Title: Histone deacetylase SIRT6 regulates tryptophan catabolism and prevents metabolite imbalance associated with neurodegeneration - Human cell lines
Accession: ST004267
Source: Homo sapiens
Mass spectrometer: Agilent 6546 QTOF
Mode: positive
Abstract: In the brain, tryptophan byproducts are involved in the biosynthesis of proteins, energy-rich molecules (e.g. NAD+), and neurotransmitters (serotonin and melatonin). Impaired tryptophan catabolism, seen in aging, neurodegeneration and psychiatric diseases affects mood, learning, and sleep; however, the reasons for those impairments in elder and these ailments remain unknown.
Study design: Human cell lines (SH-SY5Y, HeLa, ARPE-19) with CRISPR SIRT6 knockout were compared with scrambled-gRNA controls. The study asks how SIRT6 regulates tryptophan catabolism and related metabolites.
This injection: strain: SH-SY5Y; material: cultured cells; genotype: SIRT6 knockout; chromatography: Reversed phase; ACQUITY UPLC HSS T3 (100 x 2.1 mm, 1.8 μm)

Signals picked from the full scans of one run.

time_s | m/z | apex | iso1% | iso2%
141 | 526.959 | 2.5e4 | - | -
141 | 727.023 | 2.5e4 | - | -
141 | 348.212 | 2.4e4 | - | -
141 | 867.068 | 2.2e4 | - | -
141 | 636.072 | 1.8e4 | - | -
142 | 132.263 | 1.2e5 | - | -
142 | 114.066 | 1.0e5 | - | -
142 | 271.092 | 9.6e4 | - | -
142 | 232.025 | 9.5e4 | - | -
142 | 595.930 | 9.1e4 | 13 | -
142 | 132.274 | 8.4e4 | - | -
142 | 293.074 | 8.3e4 | - | -
142 | 185.032 | 7.1e4 | - | -
142 | 371.192 | 6.9e4 | - | -
142 | 175.119 | 4.7e4 | - | -
142 | 87.093 | 4.4e4 | - | -
142 | 749.006 | 4.1e4 | 27 | -
142 | 132.323 | 3.8e4 | - | -
142 | 254.007 | 3.7e4 | - | -
142 | 341.137 | 3.7e4 | - | -
142 | 416.260 | 3.6e4 | - | -
142 | 482.218 | 3.4e4 | - | -
142 | 87.106 | 3.1e4 | - | -
142 | 307.159 | 2.7e4 | - | -
142 | 137.071 | 2.7e4 | - | -
142 | 365.118 | 2.7e4 | - | -
142 | 265.111 | 2.5e4 | - | -
142 | 147.113 | 2.4e4 | - | -
142 | 615.085 | 2.4e4 | - | -
142 | 489.953 | 2.2e4 | - | -
142 | 540.176 | 2.1e4 | - | -
142 | 643.029 | 2.1e4 | - | -
142 | 438.241 | 2.0e4 | - | -
142 | 806.965 | 2.0e4 | - | -
142 | 598.135 | 1.9e4 | - | -
143 | 387.100 | 1.1e5 | 15 | 36
143 | 146.165 | 8.8e4 | - | -
143 | 291.983 | 7.2e4 | - | -
143 | 445.059 | 6.3e4 | - | -
143 | 293.980 | 4.7e4 | - | -
